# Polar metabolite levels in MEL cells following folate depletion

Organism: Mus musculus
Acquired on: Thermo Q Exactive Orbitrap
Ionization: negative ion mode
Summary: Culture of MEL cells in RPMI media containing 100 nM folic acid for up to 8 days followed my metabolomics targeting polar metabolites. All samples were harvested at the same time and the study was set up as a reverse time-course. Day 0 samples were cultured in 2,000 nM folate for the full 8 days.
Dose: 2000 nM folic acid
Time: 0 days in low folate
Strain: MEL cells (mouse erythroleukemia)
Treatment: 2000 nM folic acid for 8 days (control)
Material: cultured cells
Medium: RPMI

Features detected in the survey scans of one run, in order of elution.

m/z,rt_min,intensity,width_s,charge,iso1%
150.002,4.52,2.7e4,16,-,-
381.205,4.52,2.6e4,39,-,-
125.900,4.54,8.2e4,39,-,-
311.297,4.54,4.3e4,184,-,-
239.093,4.54,3.1e4,20,-,-
154.960,4.54,2.9e4,15,-,-
257.925,4.54,2.7e4,16,-,-
146.083,4.54,2.5e4,15,-,-
134.048,4.57,3.7e5,31,-,-
279.086,4.57,1.3e5,22,-,-
144.103,4.57,6.8e4,28,-,-
92.975,4.57,6.7e4,25,-,-
88.012,4.57,6.2e4,22,-,-
390.092,4.57,4.4e4,10,-,-
341.197,4.57,3.5e4,112,-,-
254.698,4.57,3.3e4,13,-,-
501.182,4.57,3.0e4,22,-,-
195.140,4.57,2.9e4,9,-,-
268.237,4.57,2.8e4,48,-,-
168.053,4.59,2.2e5,15,-,-
358.065,4.59,7.5e4,15,-,-
166.023,4.59,6.0e4,250,-,-
360.081,4.59,4.7e4,20,-,-
185.013,4.59,4.3e4,17,-,-
443.069,4.59,2.8e4,12,-,-
234.151,4.59,2.8e4,70,-,-
297.281,4.59,2.5e4,10,-,-
96.978,4.62,4.4e5,16,-,-
164.058,4.62,4.7e4,25,-,-
210.987,4.64,1.3e5,20,-,-
288.930,4.64,8.7e4,23,-,-
178.994,4.64,4.7e4,25,-,-
515.197,4.64,3.6e4,19,-,-
116.940,4.64,3.6e4,58,-,-
177.093,4.64,3.3e4,12,-,-
208.120,4.64,3.1e4,22,-,-
112.052,4.64,3.0e4,13,-,-
389.018,4.67,6.0e4,20,-,-
139.002,4.67,4.5e4,30,-,-
95.011,4.67,4.4e4,105,-,-
